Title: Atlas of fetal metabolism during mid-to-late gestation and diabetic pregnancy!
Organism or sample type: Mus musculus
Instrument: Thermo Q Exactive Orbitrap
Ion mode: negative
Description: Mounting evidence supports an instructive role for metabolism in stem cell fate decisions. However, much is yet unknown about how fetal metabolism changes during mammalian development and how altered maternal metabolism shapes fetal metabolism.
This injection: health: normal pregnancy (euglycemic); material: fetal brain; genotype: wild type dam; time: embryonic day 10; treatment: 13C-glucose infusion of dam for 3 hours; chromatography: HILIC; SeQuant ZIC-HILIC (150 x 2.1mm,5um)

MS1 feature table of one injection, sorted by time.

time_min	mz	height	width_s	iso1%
25.25	184.8950	3.1e4	40	-
25.25	110.0597	9.0e3	190	-
25.25	211.1080	8.8e3	130	-
25.31	182.9906	9.8e4	61	-
25.31	94.9916	3.8e4	33	-
25.31	184.9881	3.4e4	51	-
25.31	167.0524	1.5e4	14	-
25.31	282.9102	9.0e3	87	-
25.37	502.8455	9.7e3	51	-
25.43	182.9376	1.0e5	22	-
25.50	182.9548	8.7e4	127	-
25.50	182.9302	4.2e4	93	-
25.50	169.0854	1.2e4	61	-
25.50	263.9466	9.2e3	186	-
25.50	187.1327	9.2e3	127	-
25.50	126.0295	9.1e3	72	-
25.55	184.9305	2.3e4	69	-
25.55	182.9809	1.9e4	22	-
25.55	109.0030	1.5e4	54	-
25.55	94.9761	1.0e4	68	-
25.61	182.9348	8.2e4	22	-
25.61	184.8922	3.6e4	43	-
25.61	165.9950	2.7e4	64	-
25.61	184.9684	1.9e4	72	-
25.61	219.0880	9.8e3	81	-
25.61	216.9641	8.5e3	125	-
25.67	182.8962	1.2e5	43	-
25.67	167.0525	1.6e4	29	-
25.73	182.9282	2.1e4	71	-
25.79	182.9795	2.4e4	58	-
25.79	166.0457	1.7e4	101	-
25.79	207.0112	8.6e3	36	-
25.79	107.9951	8.6e3	50	-
25.91	183.0283	1.3e5	83	-
25.91	166.1092	2.8e4	75	-
25.91	112.9979	9.4e3	117	-
25.97	166.0603	1.7e4	110	-
25.97	115.0500	8.4e3	29	-
26.04	182.9966	2.7e4	106	-
26.04	167.0523	1.8e4	28	-
26.09	182.9360	1.0e5	57	-
26.09	184.9326	3.1e4	112	-
26.09	414.0126	9.6e3	126	-
26.15	223.0276	1.1e4	281	-
26.21	184.9858	3.2e4	64	-
26.27	182.9556	8.7e4	147	-
26.27	169.0857	1.1e4	71	-
26.33	182.9462	2.0e4	39	-
26.33	238.1209	8.5e3	39	-
26.45	166.0458	1.8e4	60	-
26.45	141.0180	8.4e3	56	-
26.51	166.0301	2.4e4	97	-
26.51	448.2114	9.3e3	32	-
26.56	184.9358	2.0e4	24	-
26.56	436.0375	8.5e3	63	-
26.62	167.0525	1.8e4	28	-
26.74	184.9880	3.2e4	28	-
26.74	166.0771	2.3e4	35	-
26.74	219.2100	9.4e3	122	-
26.79	106.0396	1.4e4	49	-
26.85	120.9951	1.3e4	42	-
26.85	169.0858	9.1e3	28	-
26.85	221.0812	8.7e3	247	-
27.20	167.0525	1.8e4	35	-
27.26	169.0856	1.0e4	18	-
27.38	182.9300	4.2e4	28	-
27.38	166.1111	2.4e4	73	-
27.38	165.9976	2.1e4	25	-
27.44	183.0294	1.1e5	11	-
27.44	185.0282	3.6e4	49	-
27.49	183.0269	8.9e4	28	-
27.55	182.8962	9.2e4	18	-
27.67	185.0283	3.4e4	18	-
27.73	183.0302	1.0e5	18	-
